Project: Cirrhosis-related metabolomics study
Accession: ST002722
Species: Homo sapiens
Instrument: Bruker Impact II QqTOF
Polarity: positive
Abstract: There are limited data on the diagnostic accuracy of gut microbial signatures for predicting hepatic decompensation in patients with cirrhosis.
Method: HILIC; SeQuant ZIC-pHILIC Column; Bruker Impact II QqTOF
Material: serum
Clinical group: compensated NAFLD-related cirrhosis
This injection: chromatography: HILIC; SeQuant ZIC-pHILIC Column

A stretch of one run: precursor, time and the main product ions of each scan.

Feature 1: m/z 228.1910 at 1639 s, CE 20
95.0851:999 175.1467:516

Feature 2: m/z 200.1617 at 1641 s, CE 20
119.0184:999

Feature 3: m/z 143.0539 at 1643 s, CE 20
83.0225:999

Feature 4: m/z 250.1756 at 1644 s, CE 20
250.1777:999

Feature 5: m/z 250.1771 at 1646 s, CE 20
250.1789:999

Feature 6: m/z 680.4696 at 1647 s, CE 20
663.4564:999 664.4583:590 607.3894:380

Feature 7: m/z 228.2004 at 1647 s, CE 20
95.0855:999 109.1012:549 81.0696:434 83.0859:357 67.0542:268 69.0695:257 175.1478:225 97.1021:192 193.1575:144

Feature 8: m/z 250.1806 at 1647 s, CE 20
250.1767:999

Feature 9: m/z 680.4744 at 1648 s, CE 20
663.4540:999 664.4599:436 607.3884:162 665.4655:151

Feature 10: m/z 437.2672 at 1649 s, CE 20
437.1943:999

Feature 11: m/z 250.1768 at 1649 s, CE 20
250.1782:999

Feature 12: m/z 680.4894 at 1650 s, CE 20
663.4524:999 664.4546:490 607.3929:170

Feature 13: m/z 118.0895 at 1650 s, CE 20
118.0853:999

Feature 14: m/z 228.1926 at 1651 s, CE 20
95.0855:999 109.1013:559 81.0699:474 67.0540:436 83.0853:304 97.1010:254 69.0696:244 175.1473:221 193.1577:125 149.0611:102

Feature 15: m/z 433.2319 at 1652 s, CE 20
119.0851:999

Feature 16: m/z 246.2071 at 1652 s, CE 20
246.2056:999

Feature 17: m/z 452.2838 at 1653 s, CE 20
337.2744:999 155.0104:934 339.2893:817 417.2401:611 419.2544:540 263.2388:501

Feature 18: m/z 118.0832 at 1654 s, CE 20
118.0858:999

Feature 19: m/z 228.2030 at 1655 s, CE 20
95.0856:999 109.1009:496 81.0694:440 67.0538:374 83.0854:325 175.1474:268 69.0698:185 97.1007:128 133.1007:118 193.1594:103

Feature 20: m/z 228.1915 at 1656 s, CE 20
95.0855:999 81.0700:603 109.1012:517 67.0543:410 83.0858:375 97.1013:306 175.1481:240 69.0701:207 111.0800:146 193.1580:137 96.0895:122 85.0648:115 133.1007:110

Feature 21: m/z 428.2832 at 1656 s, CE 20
393.2400:999 313.2737:673 155.0099:389 394.2424:254 314.2816:193

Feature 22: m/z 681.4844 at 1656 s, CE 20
663.4559:999 664.4505:613

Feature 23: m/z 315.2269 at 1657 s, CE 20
91.0539:999

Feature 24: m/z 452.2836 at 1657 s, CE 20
337.2734:999 419.2542:853 339.2885:698 417.2401:657 155.0092:571

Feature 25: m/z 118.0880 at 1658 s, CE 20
118.0862:999

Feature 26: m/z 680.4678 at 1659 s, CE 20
663.4548:999 664.4592:329

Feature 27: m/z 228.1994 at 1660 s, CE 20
95.0854:999 81.0700:525 109.1014:445 83.0851:385 67.0542:363 69.0696:260 175.1473:238 97.1013:162 119.0854:124 111.0810:121 193.1575:121 93.0693:116 110.1040:114 96.0881:108

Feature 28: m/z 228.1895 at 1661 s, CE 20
95.0854:999 109.1012:768 81.0696:531 83.0855:440 67.0540:358 97.1013:306 69.0698:234 175.1479:196 193.1586:139 97.0656:125 111.0806:117 211.1690:115

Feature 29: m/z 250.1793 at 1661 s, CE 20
250.1753:999 149.0228:572

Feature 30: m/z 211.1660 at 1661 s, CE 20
95.0857:999

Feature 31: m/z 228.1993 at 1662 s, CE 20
95.0855:999 109.1012:493 67.0541:479 81.0697:395 83.0852:260 97.1011:240 175.1468:230 69.0706:145 93.0705:142 193.1590:141 123.1157:138 71.0487:125 111.0815:107

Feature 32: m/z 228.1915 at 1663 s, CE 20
95.0855:999 109.1015:543 81.0698:516 67.0541:469 83.0853:421 97.1011:302 69.0694:276 175.1480:242 193.1583:165 93.0696:146

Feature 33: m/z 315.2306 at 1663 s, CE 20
91.0544:999

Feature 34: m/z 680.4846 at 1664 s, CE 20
663.4544:999 664.4621:820

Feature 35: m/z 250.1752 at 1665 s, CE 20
250.1773:999

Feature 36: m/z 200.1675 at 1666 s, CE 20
95.0856:999

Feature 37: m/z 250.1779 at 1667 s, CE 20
250.1774:999

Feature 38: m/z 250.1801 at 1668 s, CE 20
250.1768:999

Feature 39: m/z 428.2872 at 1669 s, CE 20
393.2405:999 313.2726:937 155.0107:440 394.2452:353 314.2781:219 98.9846:200

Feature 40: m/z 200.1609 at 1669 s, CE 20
81.0701:999

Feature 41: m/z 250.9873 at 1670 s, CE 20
250.1755:999

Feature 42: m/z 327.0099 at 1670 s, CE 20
98.9833:999 91.0537:740

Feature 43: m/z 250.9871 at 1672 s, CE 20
250.1771:999

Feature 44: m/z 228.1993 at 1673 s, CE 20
95.0854:999 109.1014:519 81.0701:481 83.0851:384 67.0540:341 97.1005:240 69.0704:239 175.1470:171 193.1584:150 93.0697:146 119.0858:131 97.0652:115 111.0810:112

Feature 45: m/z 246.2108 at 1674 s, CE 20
246.2056:999

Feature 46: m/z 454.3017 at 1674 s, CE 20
419.2539:999 155.0096:923 339.2885:918 337.2719:891 417.2411:811 263.2374:402

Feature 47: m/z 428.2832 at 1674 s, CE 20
313.2736:999 393.2397:914 155.0101:531 314.2782:219 394.2472:214

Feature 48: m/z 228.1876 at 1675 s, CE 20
95.0855:999 109.1011:482 67.0541:452 81.0697:362 83.0852:272 97.1010:188 175.1472:156 69.0694:142

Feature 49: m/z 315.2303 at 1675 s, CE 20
91.0539:999 315.2317:424

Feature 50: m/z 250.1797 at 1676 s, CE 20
250.1774:999

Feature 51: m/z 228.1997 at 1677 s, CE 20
95.0855:999 81.0695:420 109.1012:392 83.0853:337 67.0543:276 175.1470:228 69.0696:215 123.1170:125 97.1010:119 211.1680:102 133.1004:94

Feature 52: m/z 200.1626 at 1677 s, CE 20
95.0862:999

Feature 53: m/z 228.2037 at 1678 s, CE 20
95.0855:999 109.1018:541 81.0695:406 83.0857:310 67.0543:283 97.1004:238 69.0699:195 175.1472:192 193.1579:110 93.0695:98

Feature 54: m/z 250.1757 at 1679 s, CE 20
250.1752:999

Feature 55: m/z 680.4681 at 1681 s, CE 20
663.4569:999 664.4615:567 607.3910:199

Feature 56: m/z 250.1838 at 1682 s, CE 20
250.1782:999

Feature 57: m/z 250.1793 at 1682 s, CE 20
250.1775:999

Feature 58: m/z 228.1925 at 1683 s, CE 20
95.0853:999 67.0538:538 81.0694:480 109.1009:464 83.0857:338 69.0699:312 175.1489:216 97.1023:176 93.0696:148

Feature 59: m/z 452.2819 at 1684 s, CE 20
337.2731:999 155.0087:865 339.2892:841 417.2380:583 419.2553:512 263.2383:469 98.9837:365 338.2770:359

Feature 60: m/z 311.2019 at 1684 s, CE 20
91.0533:999
